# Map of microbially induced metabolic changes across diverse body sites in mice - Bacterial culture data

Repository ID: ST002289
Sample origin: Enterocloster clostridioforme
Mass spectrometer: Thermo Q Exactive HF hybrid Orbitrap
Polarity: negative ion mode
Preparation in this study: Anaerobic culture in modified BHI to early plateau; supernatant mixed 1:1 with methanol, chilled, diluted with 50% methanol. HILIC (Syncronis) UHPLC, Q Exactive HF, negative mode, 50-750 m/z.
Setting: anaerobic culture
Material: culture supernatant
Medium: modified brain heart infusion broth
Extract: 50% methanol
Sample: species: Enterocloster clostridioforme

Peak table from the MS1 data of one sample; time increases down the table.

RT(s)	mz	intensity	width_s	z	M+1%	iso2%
520	119.924	1.9e4	5	-	-	-
520	318.129	1.8e4	4	-	-	-
520	358.208	1.2e4	7	-	-	-
520	169.952	1.2e4	27	-	-	-
520	201.051	1.1e4	4	-	-	-
520	362.049	7.6e4	4	1	10	-
520	260.135	5.9e4	2	-	-	-
520	549.214	5.2e4	3	-	-	-
520	375.114	2.7e4	3	-	-	-
520	283.103	2.7e4	3	-	-	-
520	282.119	2.5e4	3	-	-	-
520	455.260	1.5e4	3	-	-	-
520	443.630	1.4e4	6	-	-	-
520	260.087	1.4e4	3	-	-	-
520	312.130	1.4e4	3	-	-	-
520	317.181	1.3e4	4	-	-	-
520	287.171	1.3e4	5	-	-	-
520	202.957	1.1e4	8	-	-	-
520	515.281	1.0e4	4	-	-	-
521	469.276	6.0e4	5	1	22	-
521	259.140	3.4e4	5	-	-	-
521	460.221	2.3e4	2	-	-	-
521	487.208	2.3e4	4	2	47	-
521	303.166	1.7e4	4	-	-	-
521	260.124	1.6e4	3	-	-	-
521	189.920	1.0e4	5	-	-	-
521	546.276	9.8e3	2	-	-	-
522	142.928	6.9e4	7	-	-	-
522	117.919	6.8e4	7	-	-	-
522	129.936	6.5e4	5	-	-	-
522	145.931	4.7e4	11	-	-	-
522	114.988	4.1e4	3	-	-	-
522	128.928	3.3e4	10	-	-	-
522	226.965	3.0e4	3	-	-	-
522	174.925	2.4e4	5	-	-	-
522	97.931	2.0e4	8	-	-	-
522	174.933	1.6e4	10	-	-	-
522	102.988	1.5e4	3	-	-	-
522	160.935	1.5e4	5	-	-	-
522	163.897	1.4e4	3	-	-	-
522	177.902	1.2e4	4	-	-	-
522	83.930	1.1e4	5	-	-	-
523	302.145	2.9e4	2	-	-	-
523	217.118	2.3e4	3	-	-	-
523	157.967	1.5e4	8	-	-	-
523	378.186	1.2e4	3	-	-	-
523	347.192	1.1e4	2	-	-	-
523	331.161	5.4e4	3	-	-	-
523	301.161	5.2e4	2	-	-	-
523	345.176	2.5e4	4	-	-	-
523	361.171	2.2e4	3	-	-	-
523	540.169	1.5e4	3	-	-	-
523	375.187	1.4e4	3	-	-	-
524	273.156	4.2e4	2	-	-	-
524	210.949	2.1e4	4	-	-	-
524	492.292	1.5e4	3	1	27	-
525	243.930	3.4e4	4	-	-	-
525	145.014	2.7e4	6	-	-	-
525	621.198	2.7e4	3	-	-	-
525	241.891	2.5e4	6	-	-	-
525	135.970	2.1e4	10	-	-	-
525	129.019	2.0e4	7	-	-	-
525	228.063	1.5e4	4	-	-	-
525	414.282	1.2e4	4	-	-	-
526	292.922	8.0e4	3	-	-	-
526	216.927	7.7e4	3	-	-	-
526	229.936	7.2e4	4	-	-	-
526	347.155	5.8e4	3	-	-	-
526	198.892	5.6e4	3	-	-	-
526	226.829	4.4e4	4	-	-	-
526	87.008	4.4e4	119	-	-	-
526	188.941	4.2e4	4	-	-	-
526	296.819	4.2e4	3	-	-	-
526	203.103	3.3e4	2	-	-	-
526	180.930	2.8e4	5	-	-	-
526	395.239	2.3e4	4	-	-	-
526	175.024	2.1e4	5	-	-	-
526	382.074	2.1e4	6	-	-	-
526	237.896	2.0e4	4	-	-	-
526	80.963	1.9e4	6	-	-	-
526	185.946	1.9e4	3	-	-	-
526	314.904	1.8e4	3	-	-	-
526	179.884	1.8e4	3	-	-	-
526	186.964	1.5e4	3	-	-	-
526	186.933	1.5e4	4	-	-	-
526	132.946	1.4e4	5	-	-	-
526	117.019	1.2e4	9	-	-	-
526	386.276	1.2e4	3	-	-	-
526	157.930	1.2e4	4	-	-	-
526	227.936	1.1e4	3	-	-	-
526	158.925	1.0e4	3	-	-	-
526	390.868	9.9e3	4	-	-	-
526	88.988	6.8e4	5	-	-	-
526	133.014	1.9e4	5	-	-	-
526	224.881	1.8e4	3	-	-	-
526	375.150	1.4e4	3	-	-	-
526	198.894	1.2e4	5	-	-	-
526	190.017	1.2e4	6	-	-	-
526	330.869	1.0e4	3	-	-	-
527	208.916	9.0e4	5	-	-	-
527	278.897	5.6e4	4	-	-	-
527	163.060	4.4e4	182	1	11	-
527	216.853	3.6e4	6	-	-	-
527	504.145	3.0e4	5	1	19	-
527	402.197	2.3e4	4	-	-	-
527	549.177	2.0e4	3	-	-	-
527	101.024	1.8e4	9	-	-	-
527	251.876	1.7e4	4	-	-	-
527	260.887	1.5e4	3	-	-	-
527	248.908	1.5e4	6	-	-	-
527	180.921	1.1e4	4	-	-	-
527	277.032	1.0e4	3	-	-	-
527	288.107	1.0e4	9	-	-	-
527	400.266	1.0e4	3	-	-	-
527	119.975	1.0e4	9	-	-	-
527	306.967	1.0e4	5	-	-	-
527	111.008	9.9e3	4	-	-	-
528	61.988	9.4e4	8	-	-	-
528	275.124	7.6e4	2	-	-	-
528	165.018	7.5e4	9	-	-	-
528	178.948	6.5e4	8	-	-	-
528	251.912	5.9e4	6	-	-	-
528	296.064	5.5e4	9	1	12	37
528	57.975	4.5e4	10	-	-	-
528	304.912	3.4e4	6	-	-	-
528	215.066	3.1e4	8	-	-	-
528	207.050	2.9e4	10	-	-	-
528	149.045	2.4e4	6	-	-	-
528	550.189	2.2e4	3	-	-	-
528	515.317	2.2e4	3	-	-	-
528	403.134	2.0e4	7	-	-	-
528	531.192	1.9e4	7	1	29	-
528	112.040	1.4e4	6	-	-	-
528	503.209	1.4e4	3	-	-	-
528	159.029	1.2e4	7	-	-	-
528	96.976	1.0e4	3	-	-	-
528	278.980	1.0e4	7	-	-	-
528	96.951	5.5e4	4	-	-	-
528	164.926	1.9e4	6	-	-	-
528	121.029	1.9e4	9	-	-	-
528	118.966	1.1e4	7	-	-	-
529	282.156	9.0e4	4	1	10	-
529	117.928	8.6e4	102	1	7	-
529	137.035	5.8e4	91	-	-	-
529	242.942	3.2e4	10	-	-	-
529	118.926	2.2e4	71	-	-	-
529	172.910	1.0e4	13	-	-	-
530	100.926	2.6e4	7	-	-	-
530	174.999	1.2e4	13	-	-	-
530	195.905	1.2e4	8	-	-	-
530	174.913	1.1e4	5	-	-	-
531	114.934	4.0e4	64	-	-	-
531	273.192	2.8e4	3	-	-	-
531	301.198	1.8e4	2	-	-	-
531	398.250	1.3e4	3	-	-	-
531	516.230	1.2e4	3	-	-	-
531	229.951	1.0e4	28	-	-	-
532	171.910	6.8e4	13	-	-	-
532	117.919	5.5e4	5	-	-	-
532	160.841	1.2e4	5	-	-	-
532	115.897	1.2e4	6	-	-	-
533	134.864	6.9e4	6	-	-	-
533	134.865	4.7e4	6	-	-	-
533	162.838	1.4e4	5	-	-	-
534	136.862	2.9e4	11	-	-	-
534	331.106	2.3e4	5	-	-	-
534	203.928	1.6e4	14	1	14	-
534	146.923	4.6e4	99	-	-	-
534	202.957	1.3e4	26	-	-	-
535	188.949	2.4e4	17	-	-	-
535	100.914	1.9e4	5	-	-	-
535	172.946	1.6e4	19	-	-	-
536	145.931	4.0e4	36	-	-	-
536	100.952	1.8e4	9	-	-	-
536	245.946	1.6e4	33	-	-	-
536	569.681	1.1e4	8	2	58	-
537	100.926	4.9e4	8	-	-	-
537	146.927	1.5e4	7	-	-	-
537	173.962	1.2e4	31	-	-	-
537	261.977	1.0e4	16	-	-	-
537	273.977	2.2e4	22	1	14	-
537	117.924	2.0e4	9	-	-	-
537	136.861	1.0e4	5	-	-	-
538	578.686	4.0e4	5	2	57	-
539	243.967	8.5e4	23	-	-	-
539	100.926	5.5e4	3	-	-	-
539	224.802	2.8e4	5	-	-	-
539	115.897	1.9e4	11	-	-	-
539	226.801	1.1e4	5	-	-	-
540	157.967	1.6e4	30	-	-	-
540	331.106	2.4e4	24	-	-	-
540	160.935	1.8e4	73	-	-	-
540	144.890	1.0e4	5	-	-	-
541	117.919	8.7e4	61	-	-	-
541	146.927	1.9e4	5	-	-	-
543	100.926	6.5e4	6	-	-	-
543	115.897	2.0e4	11	-	-	-
543	144.891	1.1e4	31	-	-	-
543	136.862	2.0e4	16	-	-	-
543	233.930	1.2e4	13	-	-	-
